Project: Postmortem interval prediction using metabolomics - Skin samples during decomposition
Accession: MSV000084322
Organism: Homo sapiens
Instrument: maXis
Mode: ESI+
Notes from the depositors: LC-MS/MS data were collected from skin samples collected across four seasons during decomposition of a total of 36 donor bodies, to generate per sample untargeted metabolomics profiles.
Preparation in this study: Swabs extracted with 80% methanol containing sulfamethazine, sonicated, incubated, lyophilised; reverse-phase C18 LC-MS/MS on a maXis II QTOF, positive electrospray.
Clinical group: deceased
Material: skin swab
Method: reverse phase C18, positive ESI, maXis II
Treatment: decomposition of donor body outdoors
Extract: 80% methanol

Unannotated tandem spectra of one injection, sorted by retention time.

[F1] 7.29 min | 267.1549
| m/z | rel. int. |
|---|---|
| 267.1559 | 100 |
| 95.0914 | 11 |
| 247.2470 | 9 |
| 139.1589 | 9 |
| 199.1444 | 8 |
| 241.9762 | 8 |

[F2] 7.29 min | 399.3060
| m/z | rel. int. |
|---|---|
| 399.3077 | 100 |
| 381.3103 | 11 |
| 397.2885 | 9 |
| 95.0854 | 9 |
| 397.3109 | 7 |
| 157.1050 | 6 |
| 233.1541 | 5 |
| 133.9180 | 5 |
| 247.2370 | 5 |
| 379.3160 | 5 |

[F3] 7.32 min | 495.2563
| m/z | rel. int. |
|---|---|
| 495.2499 | 100 |
| 441.2148 | 33 |
| 365.1866 | 23 |
| 493.3484 | 19 |
| 493.3060 | 14 |
| 385.1476 | 14 |
| 284.1616 | 14 |
| 441.1617 | 13 |
| 393.1754 | 11 |
| 479.3759 | 11 |

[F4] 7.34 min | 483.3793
| m/z | rel. int. |
|---|---|
| 483.3726 | 100 |
| 481.3668 | 14 |
| 481.3233 | 12 |
| 151.1048 | 7 |
| 185.1141 | 7 |
| 97.0620 | 6 |
| 405.7483 | 6 |
| 173.0640 | 6 |
| 444.3418 | 6 |
| 315.1577 | 6 |

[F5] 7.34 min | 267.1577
| m/z | rel. int. |
|---|---|
| 267.1555 | 100 |
| 265.2455 | 12 |
| 143.0607 | 6 |
| 166.1608 | 6 |
| 181.1065 | 6 |
| 248.2386 | 5 |
| 199.1351 | 4 |
| 265.1453 | 2 |

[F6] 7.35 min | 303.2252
| m/z | rel. int. |
|---|---|
| 303.2252 | 100 |
| 145.0832 | 15 |
| 269.2295 | 11 |
| 219.1253 | 11 |
| 259.2339 | 10 |
| 234.0871 | 10 |
| 289.1786 | 4 |
| 295.2046 | 3 |

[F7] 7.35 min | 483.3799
| m/z | rel. int. |
|---|---|
| 483.3806 | 100 |
| 481.2995 | 12 |
| 481.3697 | 10 |
| 375.1113 | 10 |
| 323.2635 | 10 |
| 193.1124 | 9 |
| 391.3206 | 9 |
| 282.2347 | 9 |
| 179.0697 | 9 |
| 269.1694 | 8 |

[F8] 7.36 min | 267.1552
| m/z | rel. int. |
|---|---|
| 267.1534 | 100 |
| 249.1355 | 24 |
| 95.0695 | 21 |
| 95.0862 | 17 |

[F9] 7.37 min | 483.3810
| m/z | rel. int. |
|---|---|
| 483.3826 | 100 |
| 481.3518 | 12 |
| 481.3220 | 12 |
| 187.1405 | 7 |
| 125.0937 | 7 |
| 313.2685 | 6 |
| 411.1215 | 6 |
| 89.0523 | 6 |
| 263.2095 | 5 |
| 382.2206 | 5 |

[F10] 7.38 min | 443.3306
| m/z | rel. int. |
|---|---|
| 443.3348 | 100 |
| 441.3192 | 20 |
| 191.1822 | 16 |
| 425.3817 | 14 |
| 177.1607 | 12 |
| 143.1078 | 10 |
| 285.2450 | 9 |
| 231.1848 | 9 |
| 163.1116 | 9 |
| 233.0822 | 9 |

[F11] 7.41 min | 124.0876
| m/z | rel. int. |
|---|---|
| 124.0857 | 100 |
| 123.0816 | 19 |
| 124.1392 | 2 |

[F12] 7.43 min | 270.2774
| m/z | rel. int. |
|---|---|
| 270.2784 | 100 |
| 251.2385 | 27 |
| 113.1018 | 17 |
| 93.0715 | 11 |
| 209.1540 | 10 |
| 111.0703 | 10 |
| 111.1032 | 10 |
| 229.2211 | 10 |
| 252.2267 | 10 |
| 251.1948 | 9 |

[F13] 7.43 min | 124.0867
| m/z | rel. int. |
|---|---|
| 124.0846 | 100 |
| 123.1133 | 22 |
| 123.0885 | 19 |
| 124.0641 | 17 |

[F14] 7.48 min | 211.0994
| m/z | rel. int. |
|---|---|
| 149.0573 | 100 |
| 105.0346 | 28 |
| 150.0733 | 17 |
| 85.0888 | 16 |
| 178.1693 | 13 |

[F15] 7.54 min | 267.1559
| m/z | rel. int. |
|---|---|
| 189.0971 | 100 |
| 153.1576 | 78 |
| 249.1379 | 78 |
| 233.2250 | 44 |

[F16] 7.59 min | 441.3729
| m/z | rel. int. |
|---|---|
| 423.3550 | 100 |
| 439.3175 | 67 |
| 424.3618 | 58 |
| 405.3422 | 54 |
| 191.1824 | 37 |
| 235.1554 | 31 |
| 236.1622 | 29 |
| 235.1694 | 27 |
| 178.1640 | 26 |
| 406.3545 | 26 |

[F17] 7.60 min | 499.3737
| m/z | rel. int. |
|---|---|
| 499.3695 | 100 |
| 497.3600 | 58 |
| 381.2699 | 18 |
| 263.1539 | 8 |
| 355.2608 | 7 |
| 496.3368 | 6 |
| 301.1685 | 6 |
| 457.3347 | 6 |
| 347.2473 | 5 |
| 361.2082 | 4 |

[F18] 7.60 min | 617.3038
| m/z | rel. int. |
|---|---|
| 617.3007 | 100 |
| 615.4417 | 49 |
| 337.1139 | 31 |
| 269.1377 | 30 |
| 614.3816 | 26 |
| 389.1781 | 24 |
| 614.4154 | 22 |
| 599.4299 | 21 |
| 315.0814 | 21 |
| 600.4438 | 20 |

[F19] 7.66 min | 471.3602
| m/z | rel. int. |
|---|---|
| 471.3665 | 100 |
| 453.3522 | 12 |
| 469.3222 | 11 |
| 425.3478 | 7 |
| 163.1501 | 6 |
| 123.0854 | 5 |
| 395.2542 | 5 |
| 469.2002 | 4 |
| 158.0941 | 4 |
| 249.1123 | 4 |

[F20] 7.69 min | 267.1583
| m/z | rel. int. |
|---|---|
| 267.1553 | 100 |
| 265.2457 | 12 |
| 177.1474 | 8 |
| 97.1024 | 8 |
| 95.0886 | 7 |
| 248.1986 | 7 |
| 247.2402 | 5 |
| 248.2532 | 4 |
| 189.1241 | 4 |

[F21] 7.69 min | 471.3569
| m/z | rel. int. |
|---|---|
| 471.3582 | 100 |
| 453.3303 | 21 |
| 149.0596 | 20 |
| 233.0648 | 19 |
| 469.3661 | 18 |
| 124.1180 | 17 |
| 409.3479 | 17 |
| 452.3798 | 17 |
| 453.2782 | 17 |
| 427.3489 | 16 |

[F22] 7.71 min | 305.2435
| m/z | rel. int. |
|---|---|
| 305.2414 | 100 |
| 145.0874 | 20 |
| 202.1341 | 15 |
| 303.1708 | 12 |
| 161.1088 | 11 |
| 245.0834 | 8 |
| 303.2804 | 7 |

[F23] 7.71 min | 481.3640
| m/z | rel. int. |
|---|---|
| 481.3685 | 100 |
| 479.3377 | 16 |
| 137.1360 | 8 |
| 193.1045 | 7 |
| 415.3646 | 6 |
| 464.3500 | 6 |
| 265.2265 | 5 |
| 421.3697 | 5 |
| 218.1200 | 5 |
| 191.1603 | 5 |

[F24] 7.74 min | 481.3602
| m/z | rel. int. |
|---|---|
| 481.3613 | 100 |
| 479.3329 | 5 |
| 479.4240 | 4 |
| 479.2798 | 3 |
| 443.2966 | 3 |
| 205.1958 | 3 |
| 375.2672 | 3 |
| 198.1199 | 2 |
| 434.4109 | 2 |
| 125.0930 | 2 |

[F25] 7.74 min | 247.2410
| m/z | rel. int. |
|---|---|
| 124.0875 | 100 |
| 124.0722 | 45 |
| 136.1230 | 27 |
| 109.0981 | 18 |
| 206.1293 | 18 |
| 179.1502 | 18 |
| 135.1191 | 16 |
| 125.0814 | 13 |
| 228.1787 | 6 |

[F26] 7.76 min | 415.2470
| m/z | rel. int. |
|---|---|
| 415.2444 | 100 |
| 413.2953 | 23 |
| 309.2685 | 23 |
| 340.1641 | 14 |
| 138.1376 | 13 |
| 139.1409 | 11 |
| 272.2417 | 10 |
| 97.1072 | 10 |
| 237.2127 | 10 |
| 325.2798 | 10 |

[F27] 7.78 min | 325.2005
| m/z | rel. int. |
|---|---|
| 325.2011 | 100 |
| 265.2563 | 38 |
| 247.2399 | 21 |
| 283.2632 | 20 |
| 284.2785 | 16 |
| 284.3037 | 16 |
| 111.1203 | 12 |
| 247.2014 | 11 |
| 158.1575 | 10 |
| 285.2940 | 10 |

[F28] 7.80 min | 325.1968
| m/z | rel. int. |
|---|---|
| 325.1991 | 100 |
| 265.2527 | 17 |
| 143.1055 | 12 |
| 209.1866 | 12 |
| 247.2472 | 12 |
| 284.3143 | 10 |
| 264.3069 | 9 |
| 165.0918 | 8 |
| 284.2896 | 8 |
| 241.2177 | 7 |

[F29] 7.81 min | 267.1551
| m/z | rel. int. |
|---|---|
| 267.1570 | 100 |
| 85.0982 | 14 |
| 265.1352 | 14 |
| 111.1200 | 12 |
| 181.1938 | 12 |
| 163.1178 | 11 |
| 239.1562 | 11 |
| 177.1445 | 10 |
| 124.1199 | 9 |
| 265.2594 | 9 |

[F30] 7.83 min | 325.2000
| m/z | rel. int. |
|---|---|
| 325.1972 | 100 |
| 265.2408 | 11 |
| 209.1879 | 10 |
| 283.2632 | 8 |
| 241.2012 | 7 |
| 153.1295 | 7 |
| 266.2395 | 7 |
| 181.1576 | 6 |
| 113.0991 | 6 |
| 267.1443 | 5 |

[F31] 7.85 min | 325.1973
| m/z | rel. int. |
|---|---|
| 325.1946 | 100 |
| 125.0888 | 7 |
| 129.0699 | 6 |
| 289.2441 | 6 |
| 285.2763 | 6 |
| 265.2508 | 4 |
| 206.9036 | 3 |

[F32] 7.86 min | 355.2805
| m/z | rel. int. |
|---|---|
| 331.2979 | 100 |
| 131.0922 | 89 |
| 148.0873 | 89 |
| 217.0185 | 80 |
| 95.0107 | 75 |
| 251.1463 | 75 |
| 227.1329 | 68 |
| 349.3112 | 66 |
| 109.1007 | 64 |
| 127.1475 | 64 |

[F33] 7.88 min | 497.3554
| m/z | rel. int. |
|---|---|
| 497.3563 | 100 |
| 381.2745 | 69 |
| 495.3493 | 36 |
| 495.3041 | 27 |
| 382.2720 | 19 |
| 440.3193 | 17 |
| 295.2149 | 16 |
| 439.3181 | 13 |
| 494.4543 | 12 |
| 381.2198 | 11 |

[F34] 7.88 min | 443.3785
| m/z | rel. int. |
|---|---|
| 109.1028 | 100 |
| 441.3452 | 95 |
| 85.1020 | 69 |
| 217.1990 | 66 |
| 161.1201 | 60 |
| 149.1347 | 57 |
| 426.3778 | 46 |
| 95.0893 | 44 |
| 343.2997 | 42 |
| 200.1419 | 40 |

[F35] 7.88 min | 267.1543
| m/z | rel. int. |
|---|---|
| 267.1529 | 100 |
| 107.0853 | 10 |
| 265.2504 | 5 |

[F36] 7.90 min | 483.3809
| m/z | rel. int. |
|---|---|
| 483.3737 | 100 |
| 481.3620 | 76 |
| 481.3229 | 24 |
| 109.1020 | 9 |
| 211.1405 | 9 |
| 140.0669 | 8 |
| 480.3364 | 7 |
| 189.1191 | 7 |
| 217.1916 | 6 |
| 245.2364 | 6 |

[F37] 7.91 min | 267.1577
| m/z | rel. int. |
|---|---|
| 267.1547 | 100 |
| 149.0808 | 11 |
| 249.2136 | 11 |
| 230.1827 | 4 |

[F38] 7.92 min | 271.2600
| m/z | rel. int. |
|---|---|
| 83.0514 | 100 |
| 136.1231 | 95 |
| 251.2400 | 71 |
| 131.1068 | 69 |

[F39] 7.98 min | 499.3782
| m/z | rel. int. |
|---|---|
| 499.3756 | 100 |
| 497.3587 | 29 |
| 396.3038 | 7 |
| 257.0388 | 6 |
| 497.2610 | 6 |
| 86.0620 | 6 |
| 369.1598 | 5 |
| 261.0988 | 5 |
| 479.4152 | 5 |
| 497.3067 | 5 |

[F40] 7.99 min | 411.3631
| m/z | rel. int. |
|---|---|
| 411.3623 | 100 |
| 145.0982 | 51 |
| 308.2550 | 50 |
| 133.1013 | 46 |
| 147.0931 | 45 |
| 201.0854 | 44 |
| 395.1007 | 42 |
| 375.3361 | 41 |
| 189.1635 | 41 |
| 271.2274 | 41 |

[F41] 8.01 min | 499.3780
| m/z | rel. int. |
|---|---|
| 499.3772 | 100 |
| 497.3472 | 32 |
| 497.3906 | 19 |
| 150.1317 | 11 |
| 307.2925 | 10 |
| 396.3029 | 10 |
| 291.2191 | 9 |
| 381.2576 | 9 |
| 496.3653 | 8 |
| 165.0910 | 7 |

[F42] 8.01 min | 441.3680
| m/z | rel. int. |
|---|---|
| 439.3548 | 100 |
| 171.1179 | 79 |
| 425.3473 | 74 |
| 109.1020 | 66 |
| 201.1681 | 52 |
| 231.2024 | 52 |
| 95.0688 | 50 |
| 173.1406 | 47 |
| 299.2018 | 47 |
| 299.1486 | 40 |

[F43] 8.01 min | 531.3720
| m/z | rel. int. |
|---|---|
| 529.3841 | 100 |
| 529.3599 | 86 |
| 201.1653 | 48 |
| 189.1636 | 47 |
| 261.1827 | 44 |
| 529.2708 | 41 |
| 472.3339 | 38 |
| 279.1282 | 33 |
| 177.0967 | 32 |
| 391.3385 | 31 |

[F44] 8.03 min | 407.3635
| m/z | rel. int. |
|---|---|
| 257.2057 | 100 |
| 231.2153 | 90 |
| 177.1748 | 89 |
| 259.2391 | 84 |
| 159.1178 | 83 |
| 187.1481 | 83 |
| 253.1032 | 79 |
| 390.3369 | 78 |
| 181.1054 | 73 |
| 123.1158 | 66 |

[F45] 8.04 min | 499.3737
| m/z | rel. int. |
|---|---|
| 499.3756 | 100 |
| 497.3606 | 23 |
| 459.3202 | 10 |
| 460.2809 | 5 |
| 139.0724 | 4 |
| 101.0735 | 4 |
| 460.3249 | 4 |
| 261.1129 | 4 |
| 175.1072 | 3 |
| 423.2685 | 3 |

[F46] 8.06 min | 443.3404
| m/z | rel. int. |
|---|---|
| 441.3702 | 100 |
| 315.1119 | 58 |
| 331.2448 | 47 |
| 199.1413 | 43 |
| 340.3134 | 43 |
| 425.3792 | 40 |
| 218.0563 | 39 |
| 207.1703 | 37 |
| 235.1650 | 34 |
| 301.2274 | 34 |

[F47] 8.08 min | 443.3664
| m/z | rel. int. |
|---|---|
| 441.3711 | 100 |
| 287.2366 | 5 |
| 423.3673 | 5 |
| 425.3603 | 5 |
| 95.0847 | 5 |
| 189.1577 | 4 |
| 109.0971 | 4 |
| 235.1678 | 3 |
| 165.1257 | 3 |
| 135.1204 | 3 |

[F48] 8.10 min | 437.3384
| m/z | rel. int. |
|---|---|
| 437.3350 | 100 |
| 142.9750 | 20 |
| 173.1228 | 19 |
| 153.0992 | 15 |
| 263.1957 | 15 |
| 327.2668 | 13 |
| 127.0355 | 13 |
| 189.1368 | 13 |
| 192.1833 | 13 |
| 143.0683 | 12 |

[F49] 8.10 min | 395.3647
| m/z | rel. int. |
|---|---|
| 395.3633 | 100 |
| 393.3519 | 30 |
| 151.1530 | 21 |
| 159.1184 | 21 |
| 139.1389 | 15 |
| 223.1233 | 14 |
| 271.2443 | 14 |
| 176.1270 | 13 |
| 133.1019 | 13 |
| 275.2834 | 13 |

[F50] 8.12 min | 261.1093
| m/z | rel. int. |
|---|---|
| 261.1121 | 100 |
| 191.1743 | 6 |

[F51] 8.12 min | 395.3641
| m/z | rel. int. |
|---|---|
| 395.3660 | 100 |
| 157.0942 | 38 |
| 393.3239 | 28 |
| 95.0805 | 27 |
| 158.1086 | 21 |
| 133.1064 | 19 |
| 195.1263 | 19 |
| 227.1385 | 17 |
| 309.2635 | 16 |
| 127.1392 | 16 |

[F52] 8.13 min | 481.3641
| m/z | rel. int. |
|---|---|
| 481.3608 | 100 |
| 479.3585 | 24 |
| 191.1922 | 10 |
| 215.1829 | 8 |
| 187.0712 | 8 |
| 191.1101 | 8 |
| 253.1768 | 7 |
| 442.3069 | 7 |
| 355.2839 | 6 |
| 151.1086 | 6 |

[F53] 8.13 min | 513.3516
| m/z | rel. int. |
|---|---|
| 511.3961 | 100 |
| 513.3455 | 91 |
| 511.3403 | 34 |
| 165.0681 | 22 |
| 235.1307 | 21 |
| 355.2875 | 20 |
| 510.3380 | 20 |
| 97.1030 | 19 |
| 154.0599 | 18 |
| 510.3831 | 18 |

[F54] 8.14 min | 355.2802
| m/z | rel. int. |
|---|---|
| 355.2819 | 100 |
| 114.0843 | 28 |
| 314.3070 | 21 |
| 331.2858 | 20 |
| 313.2032 | 18 |
| 199.0748 | 17 |
| 332.3026 | 16 |
| 267.1485 | 14 |
| 317.3291 | 14 |
| 131.0896 | 13 |

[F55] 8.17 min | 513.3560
| m/z | rel. int. |
|---|---|
| 511.3856 | 100 |
| 297.2169 | 53 |
| 355.2848 | 36 |
| 437.1221 | 32 |
| 194.1218 | 27 |
| 236.1523 | 24 |
| 227.1453 | 22 |
| 154.0541 | 22 |
| 510.4220 | 21 |
| 298.2039 | 20 |

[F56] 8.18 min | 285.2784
| m/z | rel. int. |
|---|---|
| 267.2637 | 100 |
| 215.2080 | 98 |
| 191.1725 | 93 |
| 111.1148 | 88 |
| 159.1333 | 77 |
| 109.1051 | 71 |
| 141.1002 | 70 |
| 265.2544 | 57 |
| 243.2169 | 27 |

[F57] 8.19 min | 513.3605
| m/z | rel. int. |
|---|---|
| 511.3952 | 100 |
| 297.1985 | 23 |
| 183.0984 | 21 |
| 235.1404 | 17 |
| 189.1004 | 16 |
| 355.2881 | 15 |
| 355.2249 | 15 |
| 356.2675 | 15 |
| 229.2031 | 14 |
| 223.1301 | 13 |

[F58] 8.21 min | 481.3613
| m/z | rel. int. |
|---|---|
| 481.3647 | 100 |
| 479.3469 | 28 |
| 219.1559 | 10 |
| 392.2332 | 10 |
| 105.0685 | 9 |
| 239.1439 | 9 |
| 145.0833 | 9 |
| 168.0666 | 8 |
| 439.3087 | 8 |
| 441.3293 | 8 |

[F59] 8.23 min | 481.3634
| m/z | rel. int. |
|---|---|
| 481.3593 | 100 |
| 479.3395 | 28 |
| 429.4108 | 14 |
| 219.1377 | 10 |
| 172.0716 | 9 |
| 447.3944 | 9 |
| 354.2436 | 9 |
| 200.1420 | 8 |
| 285.2183 | 8 |
| 478.3871 | 8 |

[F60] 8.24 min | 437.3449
| m/z | rel. int. |
|---|---|
| 437.3405 | 100 |
| 121.0975 | 19 |
| 125.0921 | 19 |
| 260.2023 | 18 |
| 157.1077 | 18 |
| 153.0957 | 17 |
| 163.0632 | 16 |
| 234.1975 | 15 |
| 91.0544 | 15 |
| 301.2670 | 14 |

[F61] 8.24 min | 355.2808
| m/z | rel. int. |
|---|---|
| 355.2798 | 100 |
| 91.0295 | 17 |
| 179.0477 | 15 |
| 331.3001 | 15 |
| 353.1465 | 13 |
| 207.1843 | 12 |
| 313.2939 | 12 |
| 221.9776 | 11 |
| 331.2300 | 11 |
| 353.0963 | 11 |

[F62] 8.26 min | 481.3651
| m/z | rel. int. |
|---|---|
| 481.3636 | 100 |
| 479.3102 | 25 |
| 479.3949 | 19 |
| 121.1040 | 19 |
| 245.2312 | 17 |
| 283.1796 | 15 |
| 293.2315 | 14 |
| 337.2714 | 14 |
| 421.2706 | 13 |
| 425.3125 | 13 |

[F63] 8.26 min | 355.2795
| m/z | rel. int. |
|---|---|
| 355.2788 | 100 |
| 149.1053 | 15 |
| 353.2127 | 15 |
| 95.0850 | 15 |
| 168.1503 | 14 |
| 331.2881 | 12 |
| 332.3102 | 12 |
| 353.3761 | 11 |
| 97.0924 | 11 |
| 222.0380 | 10 |

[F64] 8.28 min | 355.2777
| m/z | rel. int. |
|---|---|
| 355.2744 | 100 |
| 331.2964 | 28 |
| 353.2792 | 22 |
| 178.1670 | 10 |
| 99.0654 | 10 |
| 313.2850 | 9 |
| 218.8689 | 8 |
| 97.0427 | 8 |
| 97.1066 | 8 |
| 199.1708 | 7 |

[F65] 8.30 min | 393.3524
| m/z | rel. int. |
|---|---|
| 393.3563 | 100 |
| 91.0493 | 30 |
| 255.2097 | 30 |
| 227.1815 | 28 |
| 253.1810 | 26 |
| 275.2751 | 26 |
| 164.1503 | 25 |
| 83.0853 | 25 |
| 159.1232 | 23 |
| 375.2968 | 23 |

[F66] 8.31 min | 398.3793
| m/z | rel. int. |
|---|---|
| 398.3803 | 100 |
| 396.3115 | 58 |
| 381.3453 | 52 |
| 396.3528 | 51 |
| 137.1343 | 49 |
| 197.1413 | 45 |
| 247.1974 | 45 |
| 160.1334 | 44 |
| 229.1404 | 44 |
| 109.1020 | 43 |

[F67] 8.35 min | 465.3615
| m/z | rel. int. |
|---|---|
| 465.3667 | 100 |
| 463.3727 | 25 |
| 463.3280 | 14 |
| 229.2182 | 12 |
| 422.2828 | 11 |
| 337.2266 | 10 |
| 94.0769 | 10 |
| 97.0962 | 9 |
| 149.0989 | 9 |
| 243.1803 | 9 |

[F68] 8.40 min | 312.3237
| m/z | rel. int. |
|---|---|
| 312.3225 | 100 |
| 95.0876 | 13 |
| 228.2259 | 12 |
| 295.2293 | 10 |
| 293.2392 | 9 |
| 116.1022 | 7 |
| 293.2141 | 7 |
| 292.0942 | 7 |

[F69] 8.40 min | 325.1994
| m/z | rel. int. |
|---|---|
| 325.1981 | 100 |
| 187.1465 | 10 |
| 161.1316 | 8 |
| 291.2001 | 8 |
| 288.2068 | 7 |
| 307.3029 | 7 |
| 177.1601 | 7 |
| 284.2981 | 6 |
| 199.1471 | 4 |
| 323.3068 | 3 |

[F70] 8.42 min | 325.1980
| m/z | rel. int. |
|---|---|
| 325.1984 | 100 |
| 213.0237 | 13 |
| 97.0975 | 12 |
| 323.3257 | 11 |
| 237.1725 | 8 |
| 165.1095 | 8 |
| 312.1154 | 7 |
| 261.8307 | 6 |
| 171.1142 | 4 |
| 143.1006 | 4 |

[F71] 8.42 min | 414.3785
| m/z | rel. int. |
|---|---|
| 395.3688 | 100 |
| 159.1190 | 97 |
| 414.3821 | 95 |
| 161.1328 | 68 |
| 173.1298 | 52 |
| 395.3265 | 45 |
| 396.3670 | 41 |
| 177.1296 | 37 |
| 213.1629 | 30 |
| 301.1387 | 29 |

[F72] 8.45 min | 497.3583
| m/z | rel. int. |
|---|---|
| 497.3551 | 100 |
| 495.3857 | 29 |
| 495.3031 | 16 |
| 495.3374 | 15 |
| 457.3651 | 14 |
| 297.2267 | 12 |
| 355.2621 | 12 |
| 313.2445 | 12 |
| 165.0877 | 11 |
| 263.1582 | 10 |

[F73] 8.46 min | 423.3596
| m/z | rel. int. |
|---|---|
| 423.3565 | 100 |
| 327.2728 | 37 |
| 149.0990 | 31 |
| 267.2051 | 29 |
| 95.0833 | 27 |
| 178.1696 | 26 |
| 406.3420 | 25 |
| 121.0975 | 25 |
| 107.0883 | 24 |
| 180.9859 | 24 |

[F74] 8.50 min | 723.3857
| m/z | rel. int. |
|---|---|
| 723.3930 | 100 |
| 667.3278 | 11 |
| 434.1920 | 7 |
| 720.5089 | 7 |
| 409.1559 | 7 |
| 484.3803 | 7 |
| 313.1571 | 6 |
| 421.2177 | 6 |
| 337.0904 | 6 |
| 397.2978 | 6 |

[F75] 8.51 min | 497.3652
| m/z | rel. int. |
|---|---|
| 497.3716 | 100 |
| 495.3903 | 62 |
| 297.2271 | 21 |
| 495.3053 | 18 |
| 355.2258 | 18 |
| 198.0755 | 18 |
| 141.1337 | 17 |
| 249.1459 | 16 |
| 195.0913 | 15 |
| 243.2009 | 15 |

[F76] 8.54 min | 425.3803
| m/z | rel. int. |
|---|---|
| 423.3569 | 100 |
| 423.3152 | 72 |
| 407.3714 | 72 |
| 180.9937 | 69 |
| 283.2228 | 65 |
| 109.1051 | 53 |
| 203.1871 | 48 |
| 405.3598 | 43 |
| 271.2115 | 42 |
| 163.1383 | 40 |

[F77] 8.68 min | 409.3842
| m/z | rel. int. |
|---|---|
| 231.2112 | 100 |
| 177.1604 | 74 |
| 189.1658 | 72 |
| 229.1853 | 61 |
| 187.1504 | 60 |
| 137.1275 | 53 |
| 199.1190 | 53 |
| 339.3003 | 53 |
| 259.2551 | 50 |
| 407.3784 | 48 |

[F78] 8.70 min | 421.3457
| m/z | rel. int. |
|---|---|
| 217.1566 | 100 |
| 180.9903 | 17 |
| 173.1354 | 14 |
| 93.0673 | 12 |
| 231.1649 | 10 |
| 189.1614 | 10 |
| 224.1695 | 10 |
| 159.1095 | 10 |
| 176.1465 | 9 |
| 95.0739 | 8 |

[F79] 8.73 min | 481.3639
| m/z | rel. int. |
|---|---|
| 481.3657 | 100 |
| 365.2767 | 28 |
| 479.3731 | 14 |
| 423.3058 | 12 |
| 224.1265 | 9 |
| 165.1660 | 9 |
| 447.3667 | 9 |
| 463.4157 | 8 |
| 203.1780 | 8 |
| 95.0882 | 8 |

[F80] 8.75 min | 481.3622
| m/z | rel. int. |
|---|---|
| 481.3630 | 100 |
| 479.3466 | 19 |
| 365.2846 | 15 |
| 407.2925 | 12 |
| 479.2974 | 7 |
| 213.1633 | 6 |
| 165.0866 | 6 |
| 99.0412 | 6 |
| 247.1078 | 6 |
| 195.1209 | 6 |

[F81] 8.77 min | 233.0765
| m/z | rel. int. |
|---|---|
| 233.0782 | 100 |
| 184.1669 | 18 |

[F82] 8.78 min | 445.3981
| m/z | rel. int. |
|---|---|
| 443.3344 | 100 |
| 121.1039 | 54 |
| 425.3651 | 47 |
| 109.1059 | 44 |
| 177.1668 | 40 |
| 427.3850 | 40 |
| 95.0859 | 31 |
| 134.1004 | 31 |
| 151.1539 | 30 |
| 137.1350 | 29 |

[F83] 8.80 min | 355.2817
| m/z | rel. int. |
|---|---|
| 353.1928 | 100 |
| 161.0695 | 93 |
| 313.0495 | 91 |
| 222.0495 | 84 |
| 282.1074 | 82 |
| 167.1483 | 81 |
| 321.3198 | 63 |
| 297.2432 | 56 |
| 353.2770 | 51 |
| 339.3403 | 37 |

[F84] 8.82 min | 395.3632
| m/z | rel. int. |
|---|---|
| 167.1469 | 100 |
| 269.2329 | 97 |
| 161.1387 | 87 |
| 133.1021 | 86 |
| 159.0971 | 84 |
| 175.1425 | 84 |
| 316.3026 | 79 |
| 249.1296 | 78 |
| 283.2418 | 78 |
| 393.3350 | 71 |

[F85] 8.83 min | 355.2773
| m/z | rel. int. |
|---|---|
| 120.0919 | 100 |
| 339.2333 | 45 |
| 353.2635 | 33 |
| 313.1590 | 28 |

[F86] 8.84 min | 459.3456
| m/z | rel. int. |
|---|---|
| 459.3462 | 100 |
| 441.3796 | 8 |
| 167.0957 | 7 |
| 443.3900 | 7 |
| 127.1041 | 6 |
| 457.3596 | 6 |
| 184.1242 | 5 |
| 128.1060 | 5 |
| 173.1350 | 5 |
| 423.3582 | 5 |

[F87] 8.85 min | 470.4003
| m/z | rel. int. |
|---|---|
| 429.3673 | 100 |
| 411.3664 | 35 |
| 430.3643 | 30 |
| 163.1117 | 13 |
| 468.3757 | 13 |
| 271.2108 | 13 |
| 448.3866 | 12 |
| 125.0588 | 11 |
| 229.1944 | 11 |
| 412.3846 | 11 |

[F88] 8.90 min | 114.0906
| m/z | rel. int. |
|---|---|
| 96.0666 | 100 |

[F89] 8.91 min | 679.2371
| m/z | rel. int. |
|---|---|
| 365.1371 | 100 |
| 337.1029 | 43 |
| 677.4977 | 29 |
| 337.0588 | 21 |
| 366.1176 | 14 |
| 676.4944 | 13 |
| 338.1117 | 12 |
| 676.4474 | 9 |
| 663.4538 | 8 |
| 677.5912 | 8 |

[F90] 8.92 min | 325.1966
| m/z | rel. int. |
|---|---|
| 109.0043 | 100 |
| 168.1128 | 62 |
| 149.1286 | 54 |
| 152.1200 | 52 |
| 199.1488 | 51 |
| 279.9073 | 42 |
| 323.0728 | 42 |
| 269.1399 | 40 |
| 261.2596 | 37 |
| 323.1884 | 34 |

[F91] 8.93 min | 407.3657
| m/z | rel. int. |
|---|---|
| 203.1839 | 100 |
| 217.1950 | 53 |
| 95.0875 | 39 |
| 175.1472 | 29 |
| 269.2191 | 29 |
| 153.1366 | 23 |
| 105.0655 | 22 |
| 303.3094 | 22 |
| 137.0623 | 22 |
| 163.1367 | 21 |

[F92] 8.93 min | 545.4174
| m/z | rel. int. |
|---|---|
| 261.1432 | 100 |
| 545.4105 | 98 |
| 261.1101 | 21 |
| 337.1120 | 20 |
| 170.1084 | 17 |
| 262.1446 | 16 |
| 543.3768 | 14 |
| 114.0911 | 14 |
| 149.0963 | 12 |
| 229.1906 | 12 |

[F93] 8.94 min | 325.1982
| m/z | rel. int. |
|---|---|
| 203.1742 | 100 |
| 323.2823 | 80 |

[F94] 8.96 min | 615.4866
| m/z | rel. int. |
|---|---|
| 238.1963 | 100 |
| 337.1626 | 96 |
| 289.2204 | 95 |
| 245.1942 | 93 |
| 303.2450 | 93 |
| 613.4299 | 93 |
| 466.3578 | 91 |
| 337.2430 | 88 |
| 542.4708 | 87 |
| 107.0925 | 84 |

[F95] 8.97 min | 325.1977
| m/z | rel. int. |
|---|---|
| 325.1957 | 100 |
| 323.2253 | 14 |
| 323.1916 | 12 |
| 137.0024 | 4 |

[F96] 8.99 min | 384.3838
| m/z | rel. int. |
|---|---|
| 97.1026 | 100 |
| 242.2117 | 94 |
| 349.1913 | 86 |
| 213.1091 | 84 |
| 230.1949 | 82 |
| 100.0759 | 66 |
| 161.0828 | 65 |
| 310.3338 | 65 |
| 366.3656 | 60 |
| 261.2456 | 45 |

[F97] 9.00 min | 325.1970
| m/z | rel. int. |
|---|---|
| 325.1945 | 100 |
| 269.1343 | 13 |
| 261.8935 | 13 |
| 323.1614 | 9 |
| 172.0862 | 8 |
| 322.8567 | 4 |

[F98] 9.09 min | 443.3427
| m/z | rel. int. |
|---|---|
| 443.3416 | 100 |
| 125.0967 | 29 |
| 271.2543 | 21 |
| 149.1386 | 19 |
| 209.1748 | 18 |
| 208.1239 | 18 |
| 123.1070 | 16 |
| 423.3540 | 16 |
| 191.1817 | 16 |
| 310.3031 | 15 |

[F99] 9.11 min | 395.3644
| m/z | rel. int. |
|---|---|
| 393.3094 | 100 |
| 95.0816 | 62 |
| 219.1782 | 58 |
| 147.1204 | 42 |
| 125.1350 | 38 |
| 133.1001 | 33 |
| 378.3138 | 32 |
| 148.1274 | 32 |
| 161.1006 | 32 |
| 309.3195 | 31 |

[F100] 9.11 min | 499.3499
| m/z | rel. int. |
|---|---|
| 215.1101 | 100 |
| 497.4215 | 58 |
| 243.1209 | 57 |
| 497.3666 | 53 |
| 366.3889 | 45 |
| 245.1455 | 38 |
| 173.1259 | 38 |
| 398.3159 | 36 |
| 149.1133 | 36 |
| 256.2411 | 34 |
